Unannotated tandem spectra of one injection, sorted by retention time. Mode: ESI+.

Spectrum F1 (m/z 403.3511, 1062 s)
135.0672	41
185.2321	14
193.2151	15
203.0848	11
208.2293	25
219.1832	19
234.2569	9
243.0916	37
250.1348	12
277.1696	41
284.1379	9
285.3051	63
292.2783	25
307.2526	12
330.1736	23
332.1386	14
347.0825	20
348.1465	45
360.1923	23
361.2812	20
362.2756	9
373.3645	48
375.2796	25
385.2668	34
386.6866	100
387.4749	10

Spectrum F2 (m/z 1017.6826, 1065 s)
104.1069	19
184.0730	100
478.3286	5
496.3391	24
522.3547	6

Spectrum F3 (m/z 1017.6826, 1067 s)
478.3706	16
496.3575	95
504.3760	13
510.3773	7
522.3950	100
536.3756	6
625.4642	39
679.3428	6

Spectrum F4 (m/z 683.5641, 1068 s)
172.0847	23
198.1015	37
202.1593	29
210.1279	27
212.0865	21
228.1400	23
230.1426	25
245.2216	12
256.2220	53
263.2767	17
269.2284	31
276.2224	15
278.2419	11
280.2975	74
294.1692	100
296.3348	38
328.2877	13
354.4050	55
355.3946	12
356.3131	15
386.3467	24
498.3292	12
589.5781	11
607.0129	16
607.6464	73
624.9058	15
625.5521	86
633.4099	12

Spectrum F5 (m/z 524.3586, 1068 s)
104.1068	5
184.0729	100
185.0766	35
186.0773	25

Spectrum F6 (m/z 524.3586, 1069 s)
183.9946	65
185.0093	28
186.0240	21
506.3431	100

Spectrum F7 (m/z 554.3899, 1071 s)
413.2915	100
496.3510	46
536.4188	15

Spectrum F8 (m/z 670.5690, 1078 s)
183.9800	14
283.0270	5
295.1608	7
296.3492	7
339.2573	5
375.3884	6
382.3471	5
390.3571	4
414.2752	6
439.4489	11
449.2799	6
475.4565	15
478.3755	7
490.3716	5
524.4351	6
529.3765	12
544.3853	5
547.6437	10
610.4417	13
611.3829	18
617.4443	6
618.5258	8
620.4299	55
627.3011	9
634.4023	11
638.3983	6
652.3720	100
653.3916	32

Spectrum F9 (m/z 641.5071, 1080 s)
215.1637	12
296.2946	14
326.9838	14
348.3867	22
349.2068	12
362.1789	11
371.9136	19
377.2496	12
400.4117	11
403.1724	19
456.3801	11
467.4302	16
471.1133	16
484.2246	12
490.5964	29
500.2445	27
534.3534	17
538.2526	61
543.6476	29
545.2577	11
564.4402	15
577.7100	16
578.9326	14
582.3265	58
584.2371	28
585.3103	35
586.0707	21
623.6222	100

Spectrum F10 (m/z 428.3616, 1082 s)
208.9339	7
228.1204	6
229.1684	4
243.1568	7
256.1333	7
257.1723	10
266.2473	14
267.2574	15
269.1879	5
270.3200	7
271.1139	6
284.2471	14
285.1705	13
297.2056	5
298.1775	10
299.1427	16
309.2791	6
312.2144	10
313.3074	10
318.9145	27
327.2181	7
368.2784	37
369.2435	100
410.3134	5

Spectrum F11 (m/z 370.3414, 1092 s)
106.0859	5
116.9678	20
195.0355	100
268.9505	4
310.9951	5
328.0819	12
329.0030	5

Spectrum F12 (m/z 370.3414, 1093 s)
109.0182	7
131.0129	7
142.0170	6
147.0195	10
148.1132	7
156.1732	9
178.0973	5
180.1349	4
183.9696	5
218.1334	5
227.1573	6
235.7601	5
282.2218	19
286.0435	7
292.3290	7
307.1870	17
310.3047	15
311.8556	4
315.3289	5
317.0741	7
325.2881	32
328.1939	18
329.0502	9
338.3364	6
339.3367	14
352.3073	100
353.1571	35
354.2762	5

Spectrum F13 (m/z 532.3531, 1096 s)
431.2303	24
487.3004	100

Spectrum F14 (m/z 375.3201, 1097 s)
97.1031	6
107.0775	7
109.0485	4
125.0396	15
134.9766	13
142.0377	31
153.0488	5
155.0214	36
170.0405	9
171.0265	20
172.0669	72
173.0609	15
188.0663	100
216.0712	44
217.1328	36
261.1439	7
284.2091	7

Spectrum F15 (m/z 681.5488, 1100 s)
170.1704	5
183.9562	6
209.9889	8
220.0320	5
230.1095	6
285.2109	21
292.1877	40
294.3101	12
310.3543	10
328.3071	8
339.3008	6
341.8774	5
407.3709	6
453.5352	6
499.2370	6
507.3685	5
531.4938	9
583.6230	7
596.2204	7
605.5107	15
611.2356	6
622.2656	9
623.5744	100
634.5934	5
649.5882	6
663.3726	22
664.2064	6
681.5584	35

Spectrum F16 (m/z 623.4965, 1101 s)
95.0851	5
109.1006	6
155.1057	4
163.1103	6
181.1203	7
184.0727	100
185.0766	19
209.1178	5
277.2144	6
283.0176	30
341.3030	7
384.3348	5
623.4996	23

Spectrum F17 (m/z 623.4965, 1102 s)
184.0663	75
209.9992	22
267.0791	34
283.0912	100
292.1075	40
344.2197	22
385.1835	11
443.2953	36
449.2047	39
465.6694	14
468.4272	44
477.4813	10
489.3860	16
490.9629	49
501.2673	15
503.7207	12
507.5828	12
526.4249	25
535.0103	13
535.9711	16
538.1942	23
565.3118	11
566.1891	20
567.1607	33
574.9529	28
591.5641	24
605.4616	32
606.6897	39

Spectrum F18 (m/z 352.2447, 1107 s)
112.0243	6
142.0119	4
194.0954	7
260.1940	9
287.8321	7
299.2703	4
317.3260	12
334.2996	57
335.3304	100

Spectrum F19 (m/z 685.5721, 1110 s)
184.0110	9
198.1651	10
211.1082	6
261.2511	7
281.3044	10
282.2336	7
293.3204	6
294.1737	17
295.1396	9
296.2622	8
298.2345	7
340.8835	10
342.0023	18
356.1740	16
370.3132	7
387.3377	8
406.1614	8
429.0664	60
430.0326	100
500.2914	6
544.4681	7
591.5262	7
609.5117	16
625.0049	6
626.3431	7
627.5054	38
667.4370	22
668.3098	9

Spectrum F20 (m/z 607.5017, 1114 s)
134.8517	10
166.1877	25
184.0338	98
185.0379	38
247.0484	8
266.1650	23
266.9363	22
286.0945	41
291.9456	14
294.1400	44
320.3380	9
322.1215	13
323.2704	13
370.9116	13
426.4237	16
432.4503	16
459.4310	7
463.2831	53
466.4391	12
478.0932	10
495.4327	32
525.1896	24
535.2533	15
551.4041	28
589.4733	100
590.4199	34
591.4492	38

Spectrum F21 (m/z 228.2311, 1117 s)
102.0823	31
184.1278	6
193.2019	47
196.1763	6
210.1257	100
211.1574	40

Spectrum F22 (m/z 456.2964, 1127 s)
184.0730	4
284.2855	4
313.2726	32
314.2766	23
315.2789	100
397.2474	6

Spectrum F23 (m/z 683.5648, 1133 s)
172.0355	23
193.0554	10
198.0799	36
210.0691	24
211.0644	10
212.0918	10
228.0697	20
242.1185	10
256.1247	18
259.1492	6
263.2100	8
269.1460	16
276.1855	12
277.2343	10
280.2280	48
286.1565	20
292.1812	15
294.2093	78
296.1965	21
310.1657	7
328.2366	7
354.2757	39
355.2585	10
369.1886	9
386.2696	16
607.4412	36
624.7064	18
625.4847	100

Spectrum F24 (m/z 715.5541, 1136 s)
176.1469	25
209.0038	26
296.2693	22
331.2045	19
339.2250	21
342.3931	54
354.1350	19
430.3154	41
437.1601	33
445.2025	30
455.5375	35
492.3003	33
528.4550	30
530.3698	50
535.4316	21
544.2487	21
548.5480	21
560.7091	21
574.8923	36
617.5487	94
618.5579	36
657.5466	51
671.3546	24
672.6337	60
696.8116	34
697.4570	100
698.3375	75
706.4747	29

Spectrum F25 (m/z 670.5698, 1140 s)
205.0527	20
261.1671	14
273.2241	17
294.1494	14
299.2457	20
330.1205	16
359.1852	16
364.3435	34
377.2000	19
398.1020	21
424.2570	29
441.2895	23
461.3073	15
487.4709	15
491.1588	14
498.2549	57
530.6702	18
567.5007	16
571.4640	23
609.2039	30
610.4292	18
611.3071	100
626.3278	28
627.3442	14
634.2966	16
652.4611	67
653.6341	17
655.2358	25

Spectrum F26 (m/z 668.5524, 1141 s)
152.8499	24
186.9654	26
233.9853	32
279.1148	32
309.2872	59
348.6936	15
356.1506	35
373.1218	47
412.3102	38
413.1433	23
415.1342	56
441.1883	46
466.5362	24
480.4498	100
485.3036	15
545.4558	94
570.4686	22
583.4492	32
604.2324	20
609.5309	47
610.3997	11
611.3927	31
613.3036	55
624.1369	15
632.4586	71
649.7178	41
650.4026	48

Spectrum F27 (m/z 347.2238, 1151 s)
170.0787	12
206.0493	33
264.1375	47
330.2297	100
347.2272	9

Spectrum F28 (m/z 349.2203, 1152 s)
170.0118	11
207.1593	4
208.0310	35
265.2093	6
266.1118	49
331.1940	16
332.2018	100
349.2173	11

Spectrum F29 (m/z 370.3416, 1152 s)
106.0864	8
116.9678	25
195.0354	100
279.7668	4
328.0809	21
328.2288	9
330.1987	5
335.2740	4

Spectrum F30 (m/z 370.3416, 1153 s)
119.1077	28
138.0874	71
143.0328	24
150.1105	31
193.8516	26
220.2319	37
244.2158	34
259.9845	26
264.1165	52
282.0399	19
312.0680	40
327.1365	70
328.1017	56
329.1471	100
334.1385	32

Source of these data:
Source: Mus musculus
MS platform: LTQ Orbitrap Velos
Material: brain cortex
Time: 6 days
Extract: MPLEx chloroform/methanol, lipid phase
Method: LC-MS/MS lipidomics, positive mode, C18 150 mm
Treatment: wild-type West Nile virus
Strain: C57BL/6J
Project: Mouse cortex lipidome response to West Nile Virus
